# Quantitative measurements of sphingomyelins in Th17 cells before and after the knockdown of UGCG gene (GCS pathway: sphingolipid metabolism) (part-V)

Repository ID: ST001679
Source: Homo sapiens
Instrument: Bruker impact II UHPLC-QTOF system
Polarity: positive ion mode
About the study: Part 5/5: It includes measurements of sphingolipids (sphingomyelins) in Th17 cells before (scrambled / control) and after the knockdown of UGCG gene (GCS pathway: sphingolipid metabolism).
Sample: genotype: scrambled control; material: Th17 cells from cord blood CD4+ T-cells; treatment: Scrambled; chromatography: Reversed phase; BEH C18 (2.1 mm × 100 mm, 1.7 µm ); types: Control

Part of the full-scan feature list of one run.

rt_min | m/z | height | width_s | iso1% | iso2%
7.11 | 569.497 | 1.0e3 | 124 | - | -
7.11 | 398.841 | 9.8e2 | 5 | - | -
7.11 | 595.387 | 9.7e2 | 3 | - | -
7.11 | 720.525 | 9.1e2 | 4 | - | -
7.11 | 587.365 | 7.5e2 | 4 | - | -
7.12 | 745.591 | 1.4e3 | 11 | 60 | -
7.12 | 800.613 | 1.2e3 | 7 | 79 | -
7.12 | 664.620 | 1.0e3 | 3 | - | -
7.12 | 288.217 | 8.4e2 | 7 | - | -
7.12 | 408.366 | 8.2e2 | 24 | - | -
7.12 | 742.615 | 7.9e2 | 5 | - | -
7.13 | 792.668 | 5.1e3 | 4 | 51 | 17
7.13 | 810.677 | 3.5e3 | 3 | 55 | -
7.13 | 774.597 | 3.4e3 | 5 | 57 | -
7.13 | 740.636 | 1.4e3 | 11 | - | -
7.13 | 664.583 | 1.3e3 | 4 | - | -
7.13 | 616.562 | 1.0e3 | 6 | - | -
7.13 | 669.539 | 9.9e2 | 3 | - | -
7.13 | 848.631 | 8.6e2 | 6 | - | -
7.14 | 832.659 | 2.4e3 | 4 | 48 | -
7.14 | 775.665 | 2.1e3 | 6 | 53 | -
7.14 | 576.568 | 1.5e3 | 3 | 41 | -
7.14 | 681.518 | 1.0e3 | 5 | - | -
7.14 | 630.612 | 8.1e2 | 9 | - | -
7.15 | 605.489 | 1.2e3 | 7 | - | -
7.15 | 776.576 | 1.2e3 | 70 | - | -
7.15 | 1115.343 | 1.0e3 | 4 | 94 | -
7.15 | 1114.344 | 8.9e2 | 3 | - | -
7.16 | 621.461 | 3.1e3 | 5 | 54 | -
7.16 | 610.463 | 9.8e2 | 7 | - | -
7.16 | 689.515 | 8.6e2 | 11 | - | -
7.16 | 725.514 | 7.7e2 | 5 | - | -
7.16 | 484.382 | 7.5e2 | 19 | - | -
7.16 | 748.581 | 2.0e3 | 17 | 59 | -
7.16 | 717.519 | 1.9e3 | 5 | 69 | -
7.17 | 771.635 | 9.5e2 | 4 | - | -
7.17 | 849.586 | 9.3e2 | 5 | - | -
7.17 | 637.464 | 8.6e2 | 8 | - | -
7.17 | 811.559 | 8.4e2 | 25 | - | -
7.17 | 817.165 | 8.4e2 | 3 | - | -
7.18 | 385.332 | 2.4e3 | 5 | 57 | -
7.18 | 637.621 | 2.1e3 | 5 | 56 | -
7.18 | 659.603 | 2.1e3 | 5 | 54 | -
7.18 | 825.620 | 1.6e3 | 5 | 76 | -
7.18 | 877.633 | 8.6e2 | 6 | 81 | -
7.18 | 819.166 | 8.1e2 | 3 | - | -
7.18 | 793.200 | 8.0e2 | 2 | - | -
7.19 | 766.653 | 4.4e3 | 4 | 51 | 19
7.19 | 675.577 | 1.3e3 | 5 | 64 | -
7.19 | 701.544 | 8.1e2 | 7 | - | -
7.19 | 822.616 | 7.5e2 | 4 | - | -
7.20 | 784.663 | 3.5e3 | 4 | 56 | 18
7.20 | 806.644 | 2.2e3 | 4 | 40 | -
7.20 | 228.267 | 9.2e2 | 15 | - | -
7.21 | 387.232 | 1.7e3 | 105 | - | -
7.21 | 593.447 | 1.4e3 | 14 | 44 | -
7.21 | 828.689 | 1.3e3 | 9 | - | -
7.21 | 393.293 | 8.6e2 | 55 | - | -
7.21 | 558.543 | 1.2e3 | 5 | - | -
7.21 | 563.497 | 1.0e3 | 3 | - | -
7.21 | 541.517 | 8.4e2 | 2 | - | -
7.22 | 706.588 | 1.2e3 | 25 | - | -
7.22 | 288.218 | 1.1e3 | 75 | - | -
7.22 | 520.331 | 9.7e2 | 313 | - | -
7.22 | 669.484 | 9.2e2 | 6 | - | -
7.22 | 829.682 | 7.9e2 | 6 | - | -
7.22 | 694.463 | 7.7e2 | 16 | - | -
7.22 | 579.476 | 7.7e2 | 3 | - | -
7.24 | 934.340 | 1.7e3 | 5 | 84 | 83
7.24 | 802.668 | 1.5e3 | 6 | 69 | -
7.24 | 243.286 | 9.3e2 | 32 | - | -
7.25 | 837.676 | 1.1e3 | 5 | 52 | -
7.25 | 748.550 | 8.3e2 | 10 | - | -
7.26 | 587.364 | 7.7e2 | 7 | - | -
7.26 | 275.256 | 7.7e2 | 13 | - | -
7.27 | 687.550 | 5.8e3 | 7 | 50 | 28
7.27 | 713.566 | 5.0e3 | 7 | 45 | 17
7.27 | 896.705 | 2.1e3 | 6 | 60 | -
7.27 | 739.581 | 2.0e3 | 8 | 57 | -
7.27 | 605.547 | 1.9e3 | 8 | 54 | -
7.27 | 603.529 | 1.8e3 | 6 | 37 | -
7.27 | 727.491 | 1.4e3 | 7 | 53 | -
7.27 | 563.537 | 1.1e3 | 5 | - | -
7.27 | 308.050 | 9.2e2 | 24 | - | -
7.27 | 521.327 | 7.6e2 | 24 | - | -
7.27 | 827.697 | 1.6e3 | 6 | - | -
7.27 | 671.556 | 1.5e3 | 6 | 45 | -
7.28 | 640.585 | 5.6e3 | 4 | 51 | 19
7.28 | 666.600 | 1.6e3 | 6 | 60 | -
7.28 | 715.528 | 1.4e3 | 41 | - | -
7.28 | 753.507 | 1.4e3 | 10 | 63 | 70
7.28 | 784.618 | 1.2e3 | 7 | 68 | -
7.28 | 368.218 | 1.2e3 | 127 | - | -
7.28 | 685.481 | 1.2e3 | 5 | - | -
7.28 | 776.615 | 8.0e2 | 6 | - | -
7.30 | 870.691 | 4.9e3 | 6 | 65 | 20
7.30 | 734.626 | 3.3e3 | 9 | 64 | 23
7.30 | 313.272 | 2.7e3 | 4 | 29 | -
7.30 | 555.532 | 2.7e3 | 4 | 46 | -
7.30 | 776.650 | 2.1e3 | 5 | 45 | -
7.30 | 341.304 | 2.0e3 | 5 | - | -
7.30 | 648.627 | 1.0e3 | 3 | - | -
7.30 | 425.432 | 8.3e2 | 3 | - | -
7.30 | 689.523 | 7.9e2 | 15 | - | -
7.31 | 614.568 | 5.9e3 | 4 | - | -
7.31 | 758.603 | 3.5e3 | 5 | 60 | -
7.31 | 317.113 | 2.3e3 | 142 | - | -
7.31 | 775.581 | 1.2e3 | 14 | - | -
7.31 | 701.545 | 1.1e3 | 9 | - | -
7.31 | 451.448 | 1.0e3 | 2 | - | -
7.31 | 721.552 | 9.3e2 | 30 | - | -
7.32 | 631.551 | 3.9e3 | 4 | 49 | 16
7.32 | 679.561 | 3.1e3 | 5 | 53 | -
7.32 | 1100.742 | 2.1e3 | 4 | 85 | 43
7.32 | 948.279 | 1.5e3 | 3 | 64 | 43
7.32 | 947.279 | 1.2e3 | 4 | - | -
7.32 | 733.503 | 9.0e2 | 49 | - | -
7.32 | 783.574 | 8.5e2 | 7 | - | -
7.32 | 689.492 | 7.5e2 | 4 | - | -
7.32 | 844.675 | 3.4e3 | 7 | 67 | -
7.32 | 1060.753 | 1.4e3 | 4 | 74 | -
7.32 | 812.668 | 8.5e2 | 4 | - | -
7.33 | 406.243 | 9.2e2 | 49 | - | -
7.33 | 734.503 | 7.7e2 | 10 | - | -
7.35 | 786.670 | 1.0e3 | 3 | - | -
7.35 | 637.466 | 9.3e2 | 128 | - | -
7.36 | 823.662 | 1.3e3 | 7 | 60 | -
7.36 | 708.506 | 9.7e2 | 17 | 70 | -
7.36 | 275.256 | 9.3e2 | 49 | - | -
7.36 | 846.686 | 8.4e2 | 7 | - | -
7.37 | 818.659 | 1.4e3 | 6 | 74 | -
7.37 | 768.667 | 8.7e2 | 8 | - | -
7.38 | 807.587 | 2.9e3 | 6 | 54 | -
7.38 | 661.533 | 2.3e3 | 5 | 42 | -
7.38 | 786.657 | 1.4e3 | 4 | - | -
7.38 | 974.743 | 1.3e3 | 4 | 58 | -
7.38 | 591.427 | 9.8e2 | 264 | - | -
7.38 | 799.639 | 8.0e2 | 7 | - | -
7.38 | 873.725 | 7.8e2 | 17 | - | -
7.39 | 717.540 | 1.7e3 | 7 | - | -
7.40 | 815.612 | 2.3e3 | 8 | 51 | -
7.40 | 794.682 | 1.0e3 | 6 | 62 | -
7.40 | 792.565 | 8.5e2 | 49 | - | -
7.40 | 831.690 | 7.8e2 | 6 | - | -
7.41 | 648.626 | 5.7e3 | 4 | 52 | 14
7.41 | 781.571 | 4.1e3 | 4 | 53 | 26
7.41 | 710.548 | 3.2e3 | 4 | 51 | 50
7.41 | 760.639 | 2.6e3 | 6 | - | -
7.41 | 765.597 | 1.1e3 | 4 | 67 | -
7.42 | 686.582 | 5.4e3 | 4 | 49 | 17
7.42 | 744.559 | 7.5e2 | 7 | - | -
7.43 | 696.612 | 9.1e2 | 8 | - | -
7.43 | 706.678 | 8.7e2 | 3 | - | -
7.43 | 714.529 | 2.9e3 | 82 | - | -
7.43 | 697.549 | 2.7e3 | 5 | 44 | -
7.43 | 615.454 | 8.9e2 | 24 | - | -
7.43 | 769.567 | 8.8e2 | 6 | - | -
7.43 | 863.692 | 8.7e2 | 4 | - | -
7.43 | 692.523 | 8.3e2 | 11 | - | -
7.44 | 676.621 | 1.7e3 | 5 | 60 | -
7.44 | 743.554 | 1.3e3 | 8 | - | -
7.44 | 804.486 | 7.9e2 | 24 | - | -
7.44 | 258.278 | 7.8e2 | 10 | - | -
7.45 | 649.487 | 1.2e3 | 6 | - | -
7.45 | 777.576 | 1.2e3 | 15 | - | -
7.46 | 651.485 | 1.8e3 | 7 | 44 | 64
7.46 | 1008.355 | 1.1e3 | 3 | - | -
7.47 | 795.624 | 1.9e3 | 4 | 64 | -
7.47 | 692.653 | 1.3e3 | 4 | - | -
7.47 | 691.524 | 1.2e3 | 13 | - | -
7.47 | 1010.354 | 8.5e2 | 2 | - | -
7.47 | 790.626 | 8.2e2 | 13 | - | -
7.47 | 596.221 | 7.8e2 | 21 | - | -
7.48 | 604.600 | 5.8e3 | 4 | 44 | -
7.48 | 675.509 | 1.5e3 | 10 | 62 | -
7.48 | 650.437 | 1.3e3 | 200 | - | -
7.48 | 833.580 | 1.0e3 | 4 | 69 | -
7.48 | 587.364 | 8.1e2 | 15 | - | -
7.48 | 857.547 | 4.2e3 | 4 | 59 | 65
7.48 | 644.592 | 3.5e3 | 3 | 42 | -
7.48 | 622.611 | 2.1e3 | 4 | 39 | -
7.48 | 660.566 | 2.0e3 | 4 | 58 | -
7.48 | 644.491 | 1.3e3 | 261 | - | -
7.48 | 804.698 | 9.2e2 | 6 | - | -
7.48 | 600.554 | 8.0e2 | 9 | - | -
7.49 | 621.482 | 1.2e3 | 16 | - | -
7.49 | 817.613 | 8.4e2 | 5 | 74 | -
7.50 | 878.814 | 9.6e2 | 4 | - | -
7.50 | 291.055 | 9.1e2 | 77 | - | -
7.50 | 877.619 | 8.1e2 | 4 | - | -
7.50 | 234.916 | 8.1e2 | 9 | - | -
7.50 | 371.239 | 7.8e2 | 13 | - | -
7.50 | 746.601 | 7.7e2 | 4 | - | -
7.51 | 794.683 | 5.8e3 | 4 | 63 | 19
7.51 | 812.693 | 4.7e3 | 4 | - | -
7.51 | 834.675 | 2.9e3 | 4 | 53 | -
7.51 | 707.592 | 2.9e3 | 7 | 53 | -
7.51 | 399.347 | 2.2e3 | 6 | 55 | -
7.51 | 723.565 | 1.3e3 | 7 | 56 | -
7.51 | 845.693 | 9.3e2 | 14 | - | -
7.51 | 557.443 | 9.0e2 | 263 | - | -
7.52 | 853.651 | 1.3e3 | 5 | 59 | -
7.52 | 371.315 | 9.7e2 | 36 | - | -
7.52 | 632.630 | 9.7e2 | 3 | - | -
7.52 | 821.597 | 9.2e2 | 28 | - | -
7.52 | 905.664 | 9.0e2 | 5 | - | -
7.52 | 836.600 | 7.8e2 | 10 | - | -
7.53 | 375.345 | 1.1e3 | 120 | - | -
7.54 | 809.602 | 3.8e3 | 9 | 59 | -
7.54 | 810.555 | 1.6e3 | 17 | - | -
7.54 | 650.641 | 1.0e3 | 6 | - | -
7.54 | 830.696 | 8.9e2 | 5 | - | -
7.54 | 681.492 | 8.1e2 | 19 | - | -
7.54 | 385.342 | 8.0e2 | 12 | - | -
7.54 | 1027.164 | 2.8e3 | 4 | 66 | 58
7.54 | 1025.165 | 2.1e3 | 4 | 83 | -
7.54 | 807.552 | 1.7e3 | 6 | 68 | 79
7.54 | 793.628 | 1.4e3 | 6 | - | -
7.54 | 751.652 | 1.2e3 | 6 | - | -
7.54 | 786.591 | 1.1e3 | 10 | - | -
7.54 | 835.568 | 7.9e2 | 3 | - | -
7.54 | 240.965 | 7.7e2 | 31 | - | -
7.55 | 814.686 | 1.2e3 | 12 | - | -
7.55 | 752.667 | 8.4e2 | 5 | - | -
7.55 | 993.692 | 8.0e2 | 9 | - | -
7.56 | 647.556 | 5.9e3 | 6 | 53 | 12
7.56 | 767.612 | 3.8e3 | 7 | 65 | -
7.56 | 781.537 | 3.6e3 | 7 | 57 | 66
7.56 | 593.439 | 1.4e3 | 29 | - | -
7.56 | 835.607 | 1.4e3 | 10 | - | -
7.56 | 924.738 | 9.9e2 | 10 | - | -
7.57 | 811.605 | 9.8e2 | 7 | - | -
7.57 | 770.533 | 8.1e2 | 4 | - | -
7.58 | 898.722 | 4.1e3 | 6 | 63 | 19
7.58 | 753.543 | 2.2e3 | 5 | 60 | -
7.59 | 732.609 | 2.4e3 | 7 | 49 | -
7.59 | 702.657 | 9.2e2 | 3 | - | -
7.59 | 748.541 | 8.4e2 | 42 | - | -
7.59 | 575.500 | 8.4e2 | 5 | - | -
7.59 | 831.696 | 8.1e2 | 6 | - | -
7.59 | 702.532 | 1.4e3 | 23 | - | -
7.59 | 760.539 | 7.9e2 | 24 | - | -
7.60 | 701.525 | 1.5e3 | 6 | - | -
7.60 | 567.417 | 7.6e2 | 4 | - | -
7.61 | 565.554 | 2.5e3 | 4 | 52 | -
7.61 | 621.519 | 1.9e3 | 4 | - | -
7.61 | 804.683 | 1.2e3 | 6 | 56 | -
7.61 | 624.626 | 1.1e3 | 4 | - | -
7.61 | 685.550 | 1.0e3 | 4 | - | -
7.61 | 521.327 | 8.0e2 | 28 | - | -
7.61 | 583.562 | 7.7e2 | 3 | - | -
7.62 | 605.545 | 2.3e3 | 4 | 40 | -
7.62 | 676.657 | 1.3e3 | 4 | - | -
7.62 | 642.599 | 1.2e3 | 5 | - | -
7.63 | 872.706 | 3.5e3 | 7 | 60 | -
7.63 | 668.652 | 1.2e3 | 4 | - | -
7.63 | 796.698 | 1.1e3 | 3 | - | -
7.63 | 836.613 | 1.0e3 | 10 | - | -
7.64 | 817.629 | 1.9e3 | 6 | 50 | 44
7.64 | 835.627 | 1.7e3 | 3 | - | -
7.64 | 593.942 | 9.6e2 | 16 | 73 | -
7.64 | 284.293 | 9.4e2 | 45 | - | -
7.64 | 618.617 | 9.3e2 | 4 | - | -
7.64 | 302.286 | 9.2e2 | 58 | - | -
7.64 | 819.659 | 8.6e2 | 2 | - | -
7.64 | 308.050 | 7.7e2 | 3 | - | -
7.64 | 920.306 | 4.2e3 | 4 | 87 | 78
7.64 | 479.480 | 1.7e3 | 5 | - | -
7.64 | 646.408 | 1.2e3 | 96 | - | -
7.64 | 311.887 | 9.1e2 | 46 | - | -
7.64 | 280.160 | 7.7e2 | 7 | - | -
7.65 | 677.521 | 1.6e3 | 11 | - | -
7.65 | 849.617 | 1.1e3 | 14 | 57 | -
7.66 | 818.713 | 2.6e3 | 5 | - | -
7.66 | 453.464 | 9.4e2 | 5 | - | -
7.66 | 828.689 | 8.8e2 | 8 | - | -
7.66 | 605.489 | 8.4e2 | 3 | - | -
7.67 | 846.692 | 2.2e3 | 5 | 59 | -
7.67 | 771.587 | 1.7e3 | 8 | 71 | -
7.67 | 661.547 | 9.4e2 | 11 | - | -
7.67 | 418.047 | 7.5e2 | 20 | - | -
7.68 | 721.574 | 5.1e3 | 4 | 44 | 20
7.68 | 829.712 | 2.1e3 | 8 | 54 | -
7.68 | 729.597 | 1.2e3 | 6 | - | -
7.68 | 666.432 | 8.2e2 | 11 | - | -
7.69 | 745.572 | 3.5e3 | 6 | 66 | -
7.69 | 724.642 | 1.9e3 | 6 | 53 | -
7.69 | 750.657 | 1.2e3 | 9 | 57 | -
7.69 | 377.324 | 1.2e3 | 106 | - | -
7.69 | 811.603 | 8.1e2 | 5 | - | -
7.70 | 371.258 | 1.3e3 | 88 | - | -
7.70 | 678.525 | 8.4e2 | 8 | - | -
7.70 | 716.528 | 8.3e2 | 5 | - | -
7.70 | 713.526 | 5.1e3 | 95 | - | -
7.70 | 698.630 | 1.9e3 | 5 | - | -
7.70 | 445.118 | 9.7e2 | 74 | - | -
7.70 | 804.536 | 8.7e2 | 6 | - | -
7.70 | 797.602 | 8.0e2 | 8 | - | -
7.71 | 719.555 | 2.3e3 | 7 | - | -
7.71 | 658.640 | 1.6e3 | 5 | - | -
7.71 | 659.480 | 9.5e2 | 77 | 58 | -
7.72 | 348.274 | 5.8e3 | 506 | - | -
7.73 | 715.530 | 1.4e3 | 40 | - | -
7.73 | 493.496 | 1.0e3 | 8 | - | -
7.73 | 553.368 | 1.0e3 | 53 | - | -
7.73 | 394.333 | 7.9e2 | 3 | - | -
7.73 | 275.005 | 7.8e2 | 7 | - | -
7.73 | 431.239 | 7.7e2 | 45 | - | -
7.73 | 280.161 | 7.6e2 | 2 | - | -
7.74 | 371.315 | 8.2e2 | 41 | - | -
7.74 | 648.459 | 7.7e2 | 7 | - | -
7.74 | 733.538 | 7.6e2 | 5 | - | -
7.75 | 703.540 | 5.2e3 | 7 | 41 | -
7.75 | 1054.287 | 3.5e3 | 4 | 101 | 98
7.75 | 687.565 | 1.8e3 | 8 | - | -
7.75 | 571.427 | 7.6e2 | 15 | - | -
7.76 | 370.258 | 4.8e3 | 128 | - | -
7.76 | 425.364 | 8.4e2 | 65 | - | -
7.76 | 906.843 | 1.5e3 | 5 | 62 | -
7.76 | 325.318 | 7.7e2 | 2 | - | -
7.77 | 915.676 | 1.1e3 | 4 | 68 | -
7.78 | 863.636 | 2.0e3 | 14 | 56 | -
7.78 | 290.055 | 1.7e3 | 297 | - | -
7.78 | 838.636 | 1.2e3 | 11 | - | -
7.78 | 708.694 | 1.1e3 | 3 | - | -
7.78 | 753.587 | 9.0e2 | 3 | - | -
7.78 | 706.586 | 8.3e2 | 8 | - | -
7.78 | 720.683 | 7.7e2 | 3 | - | -
7.79 | 650.642 | 5.1e3 | 4 | 44 | -
7.79 | 688.597 | 5.0e3 | 4 | 48 | 19
7.79 | 809.568 | 3.7e3 | 6 | 59 | 58
7.79 | 795.644 | 2.5e3 | 7 | 64 | -
7.79 | 228.267 | 8.7e2 | 7 | - | -
7.79 | 308.050 | 8.0e2 | 16 | - | -
7.79 | 419.314 | 7.7e2 | 6 | - | -
7.80 | 678.473 | 2.8e3 | 587 | - | -
7.80 | 794.718 | 9.2e2 | 5 | - | -
7.81 | 691.488 | 1.4e3 | 14 | 54 | -
7.81 | 780.698 | 1.3e3 | 5 | - | -
7.81 | 835.585 | 1.1e3 | 9 | 80 | -
7.81 | 679.517 | 1.1e3 | 9 | - | -
7.81 | 607.958 | 1.0e3 | 7 | 88 | -
7.81 | 240.965 | 9.7e2 | 12 | - | -
7.82 | 790.688 | 5.1e3 | 7 | 60 | 20
7.82 | 779.684 | 1.4e3 | 5 | - | -
7.82 | 767.685 | 9.7e2 | 5 | - | -
7.82 | 843.726 | 2.9e3 | 6 | 59 | -
7.82 | 577.516 | 8.8e2 | 14 | - | -
7.83 | 1025.502 | 2.7e3 | 4 | 59 | 59
7.83 | 463.309 | 2.7e3 | 4 | 77 | -
7.83 | 994.323 | 2.6e3 | 4 | 88 | 75
7.83 | 464.309 | 2.0e3 | 4 | 57 | -
7.83 | 1033.531 | 1.8e3 | 4 | 75 | 102
7.83 | 495.269 | 1.4e3 | 4 | - | -
7.83 | 921.739 | 1.0e3 | 3 | - | -
7.84 | 880.713 | 4.6e3 | 4 | 68 | 28
7.84 | 1023.503 | 2.2e3 | 4 | 65 | -
7.84 | 494.269 | 1.4e3 | 3 | - | -
7.84 | 922.745 | 9.5e2 | 3 | - | -
7.84 | 614.605 | 8.6e2 | 2 | - | -
7.85 | 837.633 | 1.9e3 | 11 | - | -
7.85 | 926.752 | 1.8e3 | 6 | 71 | -
7.85 | 798.563 | 1.3e3 | 4 | 69 | 63
7.85 | 754.686 | 1.2e3 | 5 | 55 | -
7.85 | 439.378 | 1.2e3 | 7 | - | -
7.85 | 405.349 | 1.1e3 | 78 | - | -
7.86 | 861.677 | 9.1e2 | 17 | - | -
7.87 | 709.513 | 1.0e3 | 9 | - | -
7.87 | 346.154 | 8.2e2 | 17 | - | -
7.87 | 488.355 | 8.0e2 | 52 | - | -
7.87 | 303.288 | 7.9e2 | 32 | - | -
7.88 | 467.210 | 1.1e3 | 67 | - | -
7.89 | 533.526 | 2.0e3 | 5 | 48 | -
7.89 | 877.649 | 1.7e3 | 10 | - | -
7.89 | 550.553 | 1.6e3 | 4 | - | -
7.89 | 597.446 | 1.2e3 | 5 | 49 | -
7.89 | 571.481 | 9.8e2 | 4 | - | -
7.89 | 829.715 | 7.9e2 | 6 | - | -
7.90 | 595.448 | 1.9e3 | 4 | - | -
7.90 | 725.522 | 1.0e3 | 9 | - | -
7.90 | 371.238 | 8.2e2 | 11 | - | -
7.90 | 451.221 | 7.8e2 | 13 | - | -
7.91 | 900.737 | 3.1e3 | 6 | 61 | 29
7.91 | 719.579 | 1.0e3 | 6 | - | -
7.91 | 586.224 | 8.4e2 | 10 | - | -
7.92 | 305.231 | 3.4e3 | 187 | - | -
7.92 | 731.603 | 2.4e3 | 146 | - | -
7.92 | 652.657 | 1.5e3 | 4 | 57 | -
7.92 | 705.505 | 1.4e3 | 11 | - | -
7.92 | 856.720 | 1.2e3 | 11 | 73 | -
7.92 | 878.651 | 1.1e3 | 11 | - | -
7.92 | 453.195 | 1.0e3 | 194 | - | -
7.92 | 704.689 | 9.5e2 | 4 | - | -
7.92 | 1111.698 | 8.6e2 | 13 | 76 | -
7.92 | 297.239 | 7.9e2 | 23 | - | -
7.93 | 717.578 | 4.2e3 | 4 | - | -
7.93 | 675.586 | 2.5e3 | 4 | 42 | -
7.93 | 778.688 | 1.4e3 | 8 | - | -
7.93 | 1129.304 | 1.3e3 | 3 | 84 | 74
7.93 | 524.538 | 9.2e2 | 4 | - | -
